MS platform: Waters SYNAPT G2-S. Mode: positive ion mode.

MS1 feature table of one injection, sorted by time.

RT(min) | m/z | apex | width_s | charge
13.46 | 103.020 | 7.6e2 | 16 | -
13.46 | 219.008 | 4.1e2 | 9 | -
13.46 | 444.039 | 4.6e2 | 3 | -
13.46 | 686.173 | 4.5e2 | 2 | -
13.46 | 101.005 | 4.3e2 | 1 | -
13.46 | 338.037 | 3.8e2 | 1 | -
13.46 | 497.038 | 3.7e2 | 3 | -
13.48 | 297.135 | 4.8e2 | 3 | -
13.50 | 685.169 | 5.2e2 | 4 | -
13.51 | 300.230 | 4.0e2 | 4 | -
13.51 | 446.037 | 4.8e2 | 6 | -
13.54 | 758.189 | 6.9e2 | 2 | -
13.55 | 610.155 | 5.8e2 | 16 | 1
13.55 | 278.709 | 5.2e2 | 3 | -
13.55 | 321.235 | 3.7e2 | 5 | -
13.55 | 686.164 | 4.5e2 | 3 | -
13.55 | 161.049 | 4.2e2 | 3 | -
13.56 | 341.205 | 4.3e2 | 3 | -
13.59 | 81.070 | 4.7e2 | 5 | -
13.59 | 361.353 | 4.5e2 | 3 | -
13.59 | 230.100 | 5.2e2 | 2 | -
13.59 | 342.753 | 3.7e2 | 2 | -
13.60 | 349.100 | 6.5e2 | 6 | -
13.61 | 444.039 | 4.2e2 | 7 | -
13.62 | 263.097 | 8.2e2 | 19 | -
13.62 | 384.248 | 4.0e2 | 2 | -
13.62 | 354.152 | 3.8e2 | 1 | -
13.62 | 832.203 | 3.7e2 | 2 | -
13.62 | 81.070 | 4.5e2 | 5 | -
13.63 | 133.029 | 8.1e2 | 4 | -
13.63 | 136.009 | 5.6e2 | 5 | -
13.63 | 132.014 | 4.4e2 | 5 | -
13.64 | 212.089 | 5.4e2 | 6 | -
13.68 | 758.185 | 8.6e2 | 6 | 1
13.68 | 337.087 | 4.5e2 | 6 | -
13.69 | 514.512 | 3.6e2 | 10 | -
13.69 | 686.169 | 5.5e2 | 6 | -
13.71 | 324.184 | 5.3e2 | 13 | -
13.71 | 300.230 | 5.2e2 | 1 | -
13.71 | 334.326 | 5.0e2 | 1 | -
